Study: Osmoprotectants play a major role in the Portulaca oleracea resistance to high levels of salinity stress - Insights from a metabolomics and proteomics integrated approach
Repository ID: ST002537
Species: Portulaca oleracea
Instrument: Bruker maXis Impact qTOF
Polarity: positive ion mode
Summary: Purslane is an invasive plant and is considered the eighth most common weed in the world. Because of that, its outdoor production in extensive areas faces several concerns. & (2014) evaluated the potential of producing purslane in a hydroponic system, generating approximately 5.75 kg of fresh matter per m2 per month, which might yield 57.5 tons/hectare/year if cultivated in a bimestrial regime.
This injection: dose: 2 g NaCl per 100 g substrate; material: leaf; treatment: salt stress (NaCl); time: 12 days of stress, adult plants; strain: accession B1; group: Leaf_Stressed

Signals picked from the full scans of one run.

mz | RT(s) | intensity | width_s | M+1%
685.590 | 787 | 2.3e3 | 44 | -
701.564 | 790 | 4.0e3 | 51 | -
680.635 | 791 | 3.0e3 | 43 | -
702.567 | 800 | 2.4e3 | 46 | -
289.180 | 803 | 2.7e3 | 352 | -
471.795 | 815 | 8.5e3 | 3 | 15
489.806 | 815 | 6.1e3 | 3 | 25
379.014 | 815 | 5.2e3 | 3 | -
531.853 | 815 | 4.5e3 | 4 | -
992.843 | 815 | 3.8e3 | 68 | -
453.784 | 815 | 3.4e3 | 5 | -
336.967 | 815 | 3.1e3 | 3 | -
322.950 | 815 | 3.0e3 | 2 | -
350.982 | 815 | 2.7e3 | 2 | -
471.868 | 815 | 2.5e3 | 2 | -
513.842 | 816 | 3.8e3 | 4 | -
499.899 | 816 | 2.5e3 | 3 | -
913.668 | 817 | 2.9e3 | 13 | -
892.739 | 818 | 4.7e3 | 12 | 62
719.517 | 820 | 4.0e3 | 10 | -
698.587 | 822 | 6.1e3 | 13 | 57
993.847 | 822 | 3.1e3 | 69 | -
720.520 | 822 | 2.4e3 | 11 | 45
306.142 | 839 | 2.3e3 | 17 | -
812.656 | 840 | 3.3e3 | 13 | 72
294.939 | 844 | 2.8e3 | 146 | -
310.912 | 858 | 2.5e3 | 7 | -
444.376 | 865 | 3.4e3 | 33 | -
536.439 | 866 | 3.8e4 | 37 | -
1009.843 | 866 | 2.7e3 | 27 | -
1008.839 | 868 | 3.2e3 | 28 | -
537.443 | 868 | 1.7e4 | 36 | 28
868.740 | 871 | 6.8e3 | 12 | 63
889.669 | 871 | 3.4e3 | 11 | -
700.610 | 875 | 7.9e3 | 34 | -
915.684 | 875 | 3.1e3 | 14 | 80
397.384 | 876 | 2.1e4 | 35 | 38
894.755 | 876 | 7.6e3 | 9 | 62
471.796 | 876 | 2.6e3 | 2 | -
694.651 | 877 | 1.9e4 | 36 | -
699.606 | 877 | 1.3e4 | 39 | -
715.580 | 878 | 2.0e4 | 42 | 55
696.658 | 880 | 3.3e3 | 34 | -
695.654 | 882 | 1.0e4 | 37 | -
876.714 | 920 | 2.5e3 | 11 | -
872.762 | 921 | 2.8e3 | 11 | -
891.684 | 922 | 7.2e3 | 11 | 61
870.755 | 923 | 1.3e4 | 11 | 61
875.710 | 923 | 4.0e3 | 11 | -
896.771 | 926 | 6.8e3 | 11 | 69
917.701 | 926 | 3.7e3 | 13 | 68
901.728 | 927 | 2.2e3 | 10 | -
1036.870 | 939 | 3.7e3 | 19 | -
658.614 | 941 | 2.8e3 | 12 | -
987.758 | 947 | 2.3e3 | 12 | -
896.772 | 948 | 6.1e3 | 10 | 70
966.828 | 950 | 3.8e3 | 14 | 71
471.797 | 959 | 5.4e3 | 2 | -
489.807 | 959 | 4.6e3 | 3 | -
379.015 | 959 | 3.6e3 | 1 | -
531.855 | 959 | 3.3e3 | 4 | -
513.842 | 959 | 3.0e3 | 3 | -
749.624 | 961 | 7.1e3 | 11 | -
782.646 | 962 | 5.4e3 | 10 | -
766.652 | 963 | 3.6e5 | 9 | 50
771.606 | 963 | 4.5e4 | 12 | 61
787.580 | 963 | 7.1e4 | 13 | 60
750.629 | 964 | 6.2e3 | 11 | 48
783.648 | 964 | 3.3e3 | 13 | 38
846.756 | 965 | 8.0e3 | 11 | 63
803.574 | 965 | 2.8e3 | 14 | 63
881.722 | 967 | 5.8e3 | 10 | 40
872.772 | 968 | 1.5e4 | 11 | 64
877.726 | 968 | 3.4e3 | 12 | 71
880.719 | 968 | 8.0e3 | 11 | -
867.686 | 968 | 2.7e3 | 11 | 72
893.701 | 970 | 6.4e3 | 10 | 57
471.796 | 970 | 2.9e3 | 2 | -
409.384 | 971 | 3.7e3 | 63 | -
696.667 | 979 | 3.0e3 | 24 | 54
717.596 | 980 | 4.1e3 | 25 | -
586.360 | 985 | 2.5e3 | 62 | -
701.622 | 985 | 2.9e3 | 26 | -
919.716 | 989 | 5.4e3 | 13 | 63
898.787 | 989 | 1.2e4 | 13 | 65
903.743 | 989 | 3.1e3 | 13 | 67
822.756 | 994 | 3.4e3 | 29 | -
1020.876 | 996 | 4.8e3 | 37 | 92
383.368 | 1000 | 2.8e3 | 30 | -
995.864 | 1002 | 3.3e3 | 12 | -
853.727 | 1003 | 2.6e3 | 10 | -
994.861 | 1004 | 4.5e3 | 12 | -
1015.789 | 1004 | 2.3e3 | 11 | 74
869.701 | 1006 | 4.6e3 | 11 | -
848.772 | 1008 | 8.8e3 | 11 | 64
870.705 | 1008 | 2.8e3 | 12 | 50
895.717 | 1013 | 5.6e3 | 12 | -
924.803 | 1013 | 2.4e3 | 9 | -
875.791 | 1014 | 7.0e3 | 12 | -
896.720 | 1014 | 3.2e3 | 12 | 60
